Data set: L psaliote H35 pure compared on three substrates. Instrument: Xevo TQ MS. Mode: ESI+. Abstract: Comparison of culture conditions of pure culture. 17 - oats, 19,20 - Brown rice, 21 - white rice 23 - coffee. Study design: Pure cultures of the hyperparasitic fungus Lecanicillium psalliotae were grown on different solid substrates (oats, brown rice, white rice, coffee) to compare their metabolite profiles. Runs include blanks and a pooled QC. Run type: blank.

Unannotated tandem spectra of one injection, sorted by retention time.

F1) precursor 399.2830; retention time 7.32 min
394.2599	5075
363.6739	3731
358.3673	4030
358.1495	6567
310.0937	9104
300.2121	10000
267.0738	5373
242.1676	3582
234.2256	3582
178.1597	8358

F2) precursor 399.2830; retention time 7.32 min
382.3874	10000
378.3411	2726
359.1290	2879
358.1544	5000
318.8163	2879
227.0110	3483
178.0172	2726
119.0884	4092
115.9729	3786
89.0634	5000

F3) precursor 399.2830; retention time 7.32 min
362.2961	6271
358.0791	6104
357.2381	2881
357.1252	10000
337.1411	4238
329.2038	4746
284.2691	3560
283.2621	5933
266.9971	5596
181.1637	4746

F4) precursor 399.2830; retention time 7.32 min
385.3080	3043
357.1431	2856
355.1260	2606
342.0147	10000
318.3280	4897
315.8127	4694
309.0861	3470
280.9324	2653
244.7941	2856
186.1400	4285

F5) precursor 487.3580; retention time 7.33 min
487.3602	10000
475.6734	308
447.1494	174
444.2342	194
400.9965	692
318.7981	201
302.0070	167
300.2883	174
89.9914	174
75.9468	174

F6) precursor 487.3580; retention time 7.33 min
487.3575	10000
456.2994	281
449.9926	306
401.9667	247
400.9983	227
400.9783	210
364.7068	306
318.7804	221
244.8087	212
172.1155	460

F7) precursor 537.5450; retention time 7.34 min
537.5426	1941
310.2965	829
300.3051	949
299.3074	3206
283.2816	4124
282.3003	804
282.2773	10000
281.2994	1752
133.0873	801
89.0570	905

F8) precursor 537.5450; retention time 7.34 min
537.5416	2566
300.3091	1530
299.3164	1211
299.3004	2078
283.2816	1770
282.2774	10000
281.3015	1197
281.2869	1315
221.1439	1256
133.0886	1595

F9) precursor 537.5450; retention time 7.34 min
328.2046	648
327.2029	1462
300.3093	1113
299.3001	2319
283.2773	1779
282.2795	10000
281.3022	1409
281.2858	1724
133.0870	4258
89.0588	1365

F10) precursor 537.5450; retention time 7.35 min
327.2093	960
300.3040	614
299.3044	3159
283.2903	1183
282.3086	654
282.2808	10000
281.2935	3320
177.1089	551
133.0876	1013
89.0608	954

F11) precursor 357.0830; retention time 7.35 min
319.3674	2198
311.1133	10000
289.1355	2837
284.1846	3121
258.8725	3829
192.9334	4254
181.0936	3403
180.0342	4895
71.0864	2341
69.9563	5532

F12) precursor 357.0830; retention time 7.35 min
340.2224	5831
317.2880	4332
311.1102	10000
301.1490	4332
286.0109	3831
256.8708	8998
232.0601	3333
163.9968	6166
135.9286	2665
111.1167	5664

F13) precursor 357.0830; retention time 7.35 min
311.1264	5245
311.1079	10000
289.1382	4669
274.0266	5705
271.9672	4148
256.8945	3631
251.8694	3631
217.8711	6225
203.0273	3848
145.9543	3631

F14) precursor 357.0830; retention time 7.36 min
348.1893	1131
319.0831	1629
315.1455	995
311.1123	10000
285.1021	5158
269.9961	2625
257.8975	1086
237.8528	1448
215.0201	2127
128.1466	2172

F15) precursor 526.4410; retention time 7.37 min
524.5991	2846
508.4897	3179
450.2154	3721
394.7830	8372
283.1764	3878
149.8829	10000
142.1240	3490
133.0856	3836
89.0608	6670
72.9717	4564

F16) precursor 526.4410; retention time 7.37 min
486.8320	3875
484.4923	2433
484.2013	3911
484.1822	2783
483.1821	10000
348.7783	3423
327.2151	4275
327.2005	4556
177.1061	3064
87.0455	7568

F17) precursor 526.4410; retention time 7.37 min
524.5377	4010
487.2000	6231
485.4020	4263
485.1031	8526
327.1943	6885
284.1687	6885
158.9597	5081
133.0870	3936
102.1308	5081
89.0618	10000

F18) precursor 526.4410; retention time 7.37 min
483.1828	5815
470.2621	4081
427.7758	3958
402.7906	9894
311.1148	3958
307.9059	2969
283.0738	2969
177.0448	3465
133.0914	8291
89.0611	10000

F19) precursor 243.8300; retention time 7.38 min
242.2881	4128
242.2697	9952
242.2097	4833
218.1039	10000
211.9340	3334
205.1882	5669
190.1529	3833
140.9689	4316
139.0051	3501
124.0821	3155

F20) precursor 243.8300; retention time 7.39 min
242.3011	1195
242.2806	10000
207.0524	1153
206.1897	1827
202.9523	1242
165.1151	1680
114.9590	1607

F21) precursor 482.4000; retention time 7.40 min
467.8597	5849
443.3338	4308
442.4267	2925
324.8087	3078
301.0231	3847
285.1742	4155
177.1225	7388
172.0033	3233
133.0867	4810
89.0578	10000

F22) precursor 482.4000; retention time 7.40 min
443.3152	6620
437.1559	3944
395.1746	2535
359.7111	4084
315.7879	5352
309.0907	4084
271.3100	4084
160.1156	2253
133.0899	8872
89.0603	10000

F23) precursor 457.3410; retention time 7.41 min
417.2992	5882
411.1616	7057
376.0265	5293
371.2523	8236
349.1687	9114
346.2205	6764
315.1174	5882
285.0880	6468
163.0612	10000
104.9895	6725

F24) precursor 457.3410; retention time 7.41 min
442.2155	10000
411.1819	4512
411.1619	9058
374.8517	4667
337.0222	5110
329.0816	4890
328.9539	6003
285.0897	7778
177.0772	5557
155.0740	5777

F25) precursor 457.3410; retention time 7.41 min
440.3210	2912
440.2048	3291
416.3357	2786
413.1724	3165
411.1656	5501
329.1223	2659
311.1057	3923
285.0970	9242
178.1219	10000
173.0966	3799

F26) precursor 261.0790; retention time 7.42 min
243.1022	1527
207.0602	3054
177.9998	2137
164.1237	1603
153.1920	2061
134.9932	1527
133.0022	10000
125.0336	1679
107.9063	3207
96.8698	4503

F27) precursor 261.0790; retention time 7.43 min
246.1349	2522
193.0420	2071
178.9611	4505
175.9922	2432
174.0439	2613
142.9086	2411
141.0107	1884
140.9958	2432
134.0074	2777
133.0039	10000

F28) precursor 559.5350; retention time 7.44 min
543.3689	10000
522.5870	7272
497.9460	7091
477.7228	4728
400.9731	7640
352.8669	3820
304.1285	4001
177.1066	7091
137.1590	3424
87.0438	3274

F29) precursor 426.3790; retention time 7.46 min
408.3954	7764
408.3763	7651
385.1873	3345
273.0374	10000
242.2855	9175
229.0267	5488
172.9930	5039
166.1266	4963
121.1015	5767
91.0672	3135

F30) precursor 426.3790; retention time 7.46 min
409.3915	1268
409.3748	1389
408.3850	10000
346.1858	1412
242.2840	2489
166.1341	1334
166.1243	5430
138.1254	4419
93.0736	2522
83.0659	2455

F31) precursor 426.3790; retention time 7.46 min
409.3853	4119
408.3834	10000
385.1778	1581
358.2068	1544
284.8008	2390
167.1278	1654
166.1202	4631
138.1299	9854
121.1027	1508
93.0732	2228

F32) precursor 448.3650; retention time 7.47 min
440.7689	4257
439.1048	5320
433.2015	7662
405.3430	3831
357.0594	4257
325.0059	4468
318.7863	3619
310.1253	5108
155.0739	8513
114.0908	10000

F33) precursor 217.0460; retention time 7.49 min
205.1411	2012
202.0822	1529
176.1239	1530
141.0091	1932
137.9284	2496
135.9283	2593
133.9323	10000
133.9215	2217
131.0815	1772
99.9657	1772

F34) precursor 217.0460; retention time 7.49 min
201.0402	4274
178.2183	6311
147.0834	2137
137.9175	2716
135.9265	10000
133.9413	2757
133.9319	4041
98.9610	2892
92.9097	3322
92.9010	3811

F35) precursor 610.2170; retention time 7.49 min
415.0468	880
400.9767	882
358.0682	784
357.0642	1378
356.0704	4543
355.0721	10000
281.0533	3389
267.0001	2749
222.0853	1418
221.0851	4026

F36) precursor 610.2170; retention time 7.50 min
400.9832	1055
357.0685	2520
356.0731	2974
355.0717	10000
282.0501	699
281.0502	3438
267.9997	903
267.0031	2102
221.0857	3196
73.0478	1223

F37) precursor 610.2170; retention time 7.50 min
415.0293	822
400.9901	807
357.0681	1813
356.0706	3040
355.0724	10000
281.0509	2910
268.0037	1454
266.9994	2195
221.0864	2418
73.0469	732

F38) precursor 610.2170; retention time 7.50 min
400.9820	1294
357.0715	2935
356.0720	5044
355.0692	10000
282.0524	816
281.0500	2201
268.9902	815
268.0050	829
266.9967	3333
221.0851	2876

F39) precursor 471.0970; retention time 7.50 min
471.0938	10000
357.1719	641
296.9171	541
227.1984	1562
173.1197	541
172.1159	5887
149.0234	741
128.1427	2322
116.0559	3625
57.0729	1221

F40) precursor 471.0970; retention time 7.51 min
395.1595	732
322.7970	1354
172.1167	10000
161.1301	932
160.0829	599
159.1233	755
129.1482	666
128.1494	1493
116.0508	1664
57.0712	1576

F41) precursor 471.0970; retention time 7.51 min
453.1901	1243
425.1903	4914
388.1836	1343
347.7439	1266
269.0098	1573
173.1214	5131
172.1291	5254
172.1157	10000
128.1476	1496
116.0538	5781

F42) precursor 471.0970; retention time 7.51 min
431.1747	735
317.1896	814
288.2729	893
268.0255	790
217.1082	761
173.1196	1466
172.1145	10000
128.1447	788
116.0607	2690
116.0514	2829

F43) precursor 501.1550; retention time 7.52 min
444.4670	3097
419.3122	10000
407.9867	4511
346.4202	2743
336.7047	3628
299.1871	2743
223.1200	3093
173.1196	4867
141.1328	3273
62.9326	2388

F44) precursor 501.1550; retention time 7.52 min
461.3324	7396
381.0874	3972
334.7301	4657
327.1790	2465
266.9396	3014
265.2531	4931
208.0575	3288
207.0714	10000
207.0261	1918
185.0740	2723

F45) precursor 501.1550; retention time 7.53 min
501.1522	6746
492.7954	5287
485.3284	2320
463.3994	2226
461.3279	2691
378.7208	2969
342.0152	1948
265.9398	3525
207.0701	10000
194.0139	2042

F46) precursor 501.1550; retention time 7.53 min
463.3793	3947
461.3182	5526
459.3392	3156
433.2720	10000
400.9969	1974
374.1914	2105
309.0959	2237
295.1528	7498
250.0730	3156
245.1232	2084

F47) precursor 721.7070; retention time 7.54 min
679.5893	3295
675.2244	5163
604.2308	6152
505.1863	7141
439.3747	3459
423.3081	6264
380.3171	10000
338.8637	4725
250.7485	7360
76.0184	3736

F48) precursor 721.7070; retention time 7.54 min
679.6037	2041
678.3701	1832
675.4868	1727
675.2165	1012
544.1562	10000
380.3140	3664
321.2576	1518
247.2055	2932
241.8868	1204
239.1509	1360

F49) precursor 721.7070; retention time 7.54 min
496.3384	4587
451.3434	2422
437.3242	5991
398.2850	4970
381.3200	10000
380.3023	4587
334.3135	3059
322.2501	9687
261.2565	6370
89.0571	2676

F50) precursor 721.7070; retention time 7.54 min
676.5043	10000
604.3394	2613
575.5137	3637
502.1320	2273
452.3516	4092
425.3277	3637
385.1725	4202
380.3032	2864
329.2269	6592
325.2200	5114

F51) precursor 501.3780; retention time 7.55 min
501.3764	10000
484.1116	136
403.1986	370
347.1798	136
272.1239	153
267.9480	114
243.9034	245
197.1286	517
195.1140	125
135.0766	120

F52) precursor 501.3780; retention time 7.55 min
501.3731	10000
459.3571	150
446.4001	133
401.1102	133
371.1069	222
345.2104	194
321.1965	166
248.1055	199
219.1460	127
140.0668	150

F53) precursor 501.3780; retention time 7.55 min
501.3743	10000
494.1827	188
484.4480	197
464.3677	272
462.3517	178
460.2862	1003
457.8148	188
455.0885	216
373.1402	216
119.0345	234

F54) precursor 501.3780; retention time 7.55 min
501.3759	10000
477.3592	126
461.3407	158
436.2470	133
433.2618	95
326.0712	139
319.1371	133
265.0762	126
163.0065	101
136.9141	163

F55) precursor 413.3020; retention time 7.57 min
375.1557	5581
374.9938	4422
373.1620	10000
367.1410	4634
342.7294	2948
328.3705	7893
327.1942	2948
221.0053	2842
201.0274	2738
84.0095	3581

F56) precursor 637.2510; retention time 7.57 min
621.3003	1854
605.4753	9210
598.5240	2903
595.3867	2500
535.8321	8952
435.7212	2500
430.6786	10000
420.6581	2016
393.2463	1934
185.1563	1693

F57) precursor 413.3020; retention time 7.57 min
374.3141	6039
374.1354	5000
373.3255	7082
371.1634	8576
371.1486	6630
358.2166	7082
321.1551	7915
309.1043	10000
259.2129	5206
175.0815	6039

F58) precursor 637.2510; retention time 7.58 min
610.5997	4739
599.5006	5791
376.4499	4739
349.1042	6843
217.1016	4739
193.0443	10000
180.9751	9975
147.0666	4474
141.0799	4212
73.0462	4474

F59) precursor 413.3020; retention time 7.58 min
373.1510	5305
372.1541	10000
335.7939	3674
333.0151	4491
321.1147	4082
287.0284	3878
194.0545	3674
190.9975	4491
187.0093	6122
89.0612	3674

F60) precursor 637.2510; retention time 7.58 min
630.4336	3091
622.4833	3816
621.5695	3271
619.0057	10000
534.9685	3453
439.7442	3998
353.7590	6362
336.1437	3271
231.0793	3225
81.0577	3453

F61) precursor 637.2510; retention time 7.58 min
606.6824	10000
602.4310	1315
591.9809	1607
498.2691	1533
491.2451	2921
353.1139	3140
311.2949	1971
306.9321	1533
149.0197	1826
134.0893	2045

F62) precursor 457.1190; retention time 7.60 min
412.1645	4267
388.0620	2791
377.8259	4105
377.2573	3610
311.1188	10000
301.1446	3600
231.0812	4105
195.9316	3448
177.0500	2791
115.1169	2791

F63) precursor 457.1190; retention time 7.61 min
441.3620	5715
411.1651	10000
403.1985	8161
374.8330	8042
374.8119	5953
358.1541	9796
343.6965	4285
327.1975	4285
227.9398	4898
219.0801	6737

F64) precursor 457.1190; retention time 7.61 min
412.1602	9771
411.1794	3989
411.1595	10000
374.8366	3450
285.0995	7284
271.9289	4407
238.1310	4599
173.0830	4599
82.9390	6705
55.0558	7668

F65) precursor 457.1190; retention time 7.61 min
420.1383	2983
418.9167	3685
413.1685	3334
411.1697	10000
401.1104	4035
398.1833	3322
335.7912	4213
306.9991	2612
205.1548	9650
155.8622	3860

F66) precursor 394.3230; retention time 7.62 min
315.9203	2824
295.2948	10000
288.8714	2824
248.8913	2518
217.9438	4351
182.1935	2366
181.1482	3129
167.2067	3052
133.9991	2747
94.8870	2061

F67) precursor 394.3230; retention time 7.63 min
376.1169	5714
375.1802	7425
357.1541	4571
352.1160	4855
320.2370	10000
254.8678	5142
172.1112	5998
159.1232	6856
131.0883	5641
117.9655	4571

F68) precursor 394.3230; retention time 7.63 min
315.0735	3334
312.9983	2667
312.1258	3734
282.2219	3067
210.8753	2800
164.0415	2533
155.0659	10000
115.9701	4531
115.0777	1733
109.1030	1825

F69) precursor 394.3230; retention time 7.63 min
357.2111	10000
351.2217	3770
335.3372	4917
272.9062	3442
239.1409	2787
215.8933	2951
166.8911	3442
163.0560	4098
161.0150	4404
85.1017	5386

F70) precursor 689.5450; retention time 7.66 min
650.0231	7592
531.4429	5926
463.3343	10000
433.2928	4074
419.2261	3890
295.1827	6482
281.1042	6110
224.9657	4629
131.0885	8890
89.0656	8047

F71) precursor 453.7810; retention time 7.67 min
413.2785	3306
409.0854	10000
332.2925	3999
303.9261	3555
272.2354	3555
260.8257	3555
243.0219	3223
239.1534	5532
193.0466	4202
138.1346	3110

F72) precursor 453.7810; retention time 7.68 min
411.1556	10000
385.1495	3367
371.1575	8823
285.0866	4456
280.0817	2673
240.1508	2377
239.1455	3862
198.0811	9111
172.1129	2773
89.0647	8516

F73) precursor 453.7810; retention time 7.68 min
452.2277	8995
411.1679	10000
387.1626	6198
372.1672	8196
371.3220	9794
371.1625	5799
336.2814	5999
221.1807	6182
193.0427	5528
155.0738	9768

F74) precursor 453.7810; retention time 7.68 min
413.2680	5073
412.8882	5361
411.1537	6377
328.9880	6230
281.0984	4348
237.0739	5361
193.0465	5361
156.0699	4927
155.0631	10000
121.0316	4204

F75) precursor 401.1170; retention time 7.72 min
359.3361	5789
338.7676	10000
283.2633	5000
257.1524	10000
236.9771	8421
229.1939	4737
172.1132	5000
159.1173	7632
156.9835	5789
116.0550	5522

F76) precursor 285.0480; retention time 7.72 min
271.1441	3281
245.8795	3438
245.1050	3124
244.0985	2578
241.0842	2031
215.1346	10000
181.0429	2031
173.8711	2031
160.8669	3750
147.1066	2031

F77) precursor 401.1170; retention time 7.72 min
385.3029	2923
356.1117	8001
335.9966	2923
299.9594	2461
283.1746	5539
202.8921	10000
133.0848	2432
131.0771	1972

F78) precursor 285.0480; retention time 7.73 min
245.9374	7053
244.0192	6189
243.1606	6665
225.8630	7617
201.0427	8569
177.0649	10000
159.8642	6076
157.0442	6653
132.9548	6665
99.0440	9521

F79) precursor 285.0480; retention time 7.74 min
271.1195	4548
243.0850	9705
238.1581	6367
228.1015	4238
225.9965	4243
183.9005	6367
181.0779	10000
175.8561	6671

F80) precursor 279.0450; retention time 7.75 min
202.0572	6930
201.0485	10000

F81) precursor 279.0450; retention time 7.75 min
263.1217	413
247.2416	293
237.9925	498
202.0549	580
201.0456	10000
197.0391	585
163.1496	327
131.0004	585

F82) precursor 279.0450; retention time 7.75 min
265.1419	686
264.1764	610
239.0069	610
237.9807	559
221.1646	508
211.1327	432
201.0477	10000
182.0815	457
97.0648	711

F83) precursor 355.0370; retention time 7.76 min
334.1399	2563
311.1154	9456
286.0969	1547
285.0146	1989
268.9998	3313
267.0070	10000
266.9870	2016
210.8756	1281
152.9814	1635
72.9501	2166

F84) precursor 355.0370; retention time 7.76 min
313.1217	3606
311.1061	7702
299.1839	3934
272.8822	3934
268.0025	3934
266.9963	10000
254.8530	4098
234.9615	4263
227.0614	5409
73.0444	6066

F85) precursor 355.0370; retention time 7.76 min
343.0198	4396
311.1088	2839
268.9904	2773
268.0052	3177
267.0010	10000
259.9457	2231
255.1378	5747
254.8517	8384
250.9664	2502
136.9671	2570

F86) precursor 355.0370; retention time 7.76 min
318.1292	3777
315.0883	4009
312.9941	2158
311.0992	2852
267.9937	8586
266.9972	10000
254.8721	2004
173.0884	2467
160.9893	1773
121.1029	4164

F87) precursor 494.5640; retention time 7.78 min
494.5652	10000
451.2348	646
371.0960	346
289.1285	674
283.1707	355
224.0712	364
200.0425	473
171.8838	382
155.0755	501
133.0866	710

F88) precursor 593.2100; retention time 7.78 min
547.1832	10000
547.1522	7578
527.2032	2266
385.4077	2995
385.1647	3723
371.1514	2995
337.0081	2995
311.1039	3319
307.0759	2753
54.0564	2915

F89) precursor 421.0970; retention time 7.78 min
391.1804	10000
384.0700	7631
383.1896	4473
343.1216	5527
339.9497	8161
221.0468	7108
182.0092	5527
131.0679	7315
119.0858	6581
95.0861	5527

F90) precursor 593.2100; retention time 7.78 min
552.3383	2644
551.4323	3795
548.1875	6209
547.1768	3218
523.2082	6899
521.1763	2415
495.4450	2989
340.3658	3679
328.3379	10000
309.0908	2415

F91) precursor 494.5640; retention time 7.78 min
494.5650	10000
460.3666	193
415.9797	179
415.1326	231
371.1725	246
300.0067	186
283.1732	349
177.1178	454
172.1105	164
89.0585	1057

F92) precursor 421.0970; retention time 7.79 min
421.0917	10000
405.3957	5345
402.9788	4870
381.2139	2386
380.1417	1902
343.1195	2833
298.8835	3722
295.0327	2195
184.8818	2577
151.1503	2959

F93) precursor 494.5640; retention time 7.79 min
494.5648	10000
481.2722	263
434.2564	376
340.8428	442
289.1097	322
283.1670	394
173.0840	263
155.0702	696
133.0866	1316
89.0608	432

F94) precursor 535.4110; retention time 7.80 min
453.7813	2917
408.7992	750
408.7802	1447
363.7908	5317
363.7632	1022
318.7948	3406
299.3046	3711
282.2779	10000
281.2949	4600
229.9720	980

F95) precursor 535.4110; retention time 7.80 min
453.7902	2465
408.7875	2330
363.7896	5942
319.8003	1194
318.7880	3555
299.3202	1368
299.3028	2345
283.2913	1505
282.2772	10000
281.2953	3381

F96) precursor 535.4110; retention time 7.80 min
453.7877	3440
408.7899	3083
363.7851	3535
318.7907	3374
299.3034	4856
283.2887	2493
282.2780	10000
282.2547	2230
281.2948	4448
89.0700	2035

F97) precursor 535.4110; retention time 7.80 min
495.1218	1078
453.7892	3389
408.7878	3965
363.8198	1288
363.7876	3931
318.7954	3247
299.3002	3130
283.2804	1152
282.2787	10000
281.2937	4587

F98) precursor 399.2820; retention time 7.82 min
389.4736	5229
359.1480	5229
357.1790	10000
328.2036	4308
317.0615	3691
280.8801	4616
272.8461	7846
228.2756	5387
195.0463	3847
194.9519	5540

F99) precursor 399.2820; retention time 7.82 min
360.2435	3211
357.2244	2593
327.1146	3951
317.8136	2099
283.3448	8889
233.1409	1962
229.8542	10000
220.0070	1729
145.0967	2593
73.0273	5299

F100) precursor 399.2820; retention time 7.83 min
383.2766	7577
383.2122	4531
381.2941	7577
363.2962	7275
359.9886	4546
320.1862	5454
313.0228	4242
268.0052	5454
231.1433	10000
133.0823	3939
